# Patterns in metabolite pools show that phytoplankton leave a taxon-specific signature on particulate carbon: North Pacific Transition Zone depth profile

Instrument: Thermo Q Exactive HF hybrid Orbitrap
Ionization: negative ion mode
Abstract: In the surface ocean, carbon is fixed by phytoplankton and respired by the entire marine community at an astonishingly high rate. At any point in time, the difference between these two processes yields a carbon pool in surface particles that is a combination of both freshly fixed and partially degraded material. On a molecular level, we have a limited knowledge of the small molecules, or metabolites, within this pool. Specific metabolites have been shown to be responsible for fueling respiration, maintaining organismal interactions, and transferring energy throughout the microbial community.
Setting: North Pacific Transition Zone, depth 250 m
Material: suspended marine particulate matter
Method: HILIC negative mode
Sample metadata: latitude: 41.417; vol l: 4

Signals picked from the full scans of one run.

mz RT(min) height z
126.997 7.66 8.8e5 -
60.870 7.66 8.2e5 -
105.935 7.66 4.8e5 -
560.877 7.67 4.8e5 -
128.034 7.70 5.4e5 -
60.983 7.78 1.1e6 -
60.948 7.79 4.8e5 -
96.959 7.81 5.8e5 -
106.040 7.82 3.9e6 -
60.008 7.82 3.3e6 -
107.035 7.82 1.3e6 -
60.967 7.84 1.4e6 -
61.017 7.84 1.1e6 -
61.018 7.85 7.5e5 -
62.996 7.90 8.3e6 -
61.001 7.90 1.2e6 -
94.980 7.97 2.3e6 -
60.983 8.00 1.2e6 -
114.935 8.05 1.9e6 -
106.040 8.06 2.9e6 -
109.040 8.06 9.9e5 -
60.870 8.08 7.9e5 -
123.901 8.11 7.9e5 -
60.983 8.14 1.1e6 -
60.967 8.23 1.2e6 -
116.934 8.24 7.4e5 -
106.040 8.26 1.6e6 -
115.075 8.27 4.8e5 -
114.935 8.32 1.8e6 -
60.983 8.38 1.1e6 -
61.017 8.39 6.3e5 -
83.024 8.42 6.8e5 -
106.040 8.44 2.9e6 1
60.008 8.44 2.9e6 1
107.035 8.45 6.9e5 -
132.056 8.45 6.3e5 -
61.017 8.48 7.4e5 -
60.967 8.50 1.1e6 -
61.001 8.56 1.1e6 -
140.918 8.57 2.4e6 -
169.849 8.60 1.8e6 -
258.783 8.60 6.3e5 -
96.959 8.60 4.8e5 -
60.983 8.64 1.2e6 -
390.822 8.65 8.0e5 -
60.870 8.68 8.4e5 -
60.967 8.76 1.2e6 -
61.017 8.85 9.8e5 -
109.040 8.87 6.6e5 -
61.018 8.87 6.6e5 -
60.008 8.91 2.9e6 -
60.983 8.94 1.1e6 -
178.844 8.94 7.4e5 -
80.916 8.96 1.0e8 -
78.918 8.96 8.5e7 -
142.916 8.96 1.4e7 -
140.919 8.96 1.4e7 -
60.870 8.99 8.1e5 -
222.765 9.00 2.5e6 -
220.767 9.00 1.0e6 -
226.761 9.00 4.6e5 -
60.967 9.02 9.4e5 -
140.919 9.07 1.3e7 -
224.763 9.07 2.3e6 -
301.684 9.10 2.8e6 -
305.680 9.10 1.8e6 -
60.983 9.10 1.0e6 -
299.686 9.10 9.6e5 -
303.682 9.11 3.5e6 -
61.001 9.11 1.2e6 -
262.739 9.13 1.8e6 -
264.737 9.14 2.0e6 1
260.741 9.14 6.4e5 -
60.870 9.17 6.0e5 -
106.040 9.19 2.9e6 -
83.024 9.19 8.8e5 -
107.035 9.19 7.2e5 -
180.842 9.21 7.8e5 -
171.847 9.22 5.5e5 -
392.820 9.24 1.1e6 -
167.851 9.28 1.3e6 -
184.823 9.31 5.4e5 -
60.967 9.33 1.2e6 -
182.825 9.33 8.5e5 -
61.018 9.33 5.5e5 -
337.907 9.36 1.0e6 -
74.993 9.36 9.6e5 -
60.983 9.36 9.5e5 -
115.076 9.39 5.5e5 -
259.732 9.41 6.8e5 -
123.901 9.42 1.6e6 -
257.734 9.42 7.8e5 -
346.873 9.42 7.7e5 -
125.899 9.42 6.2e5 -
348.870 9.42 5.6e5 -
98.966 9.45 1.0e6 -
213.784 9.47 5.6e5 -
60.983 9.50 9.5e5 -
176.817 9.50 5.3e5 -
60.008 9.51 1.9e6 -
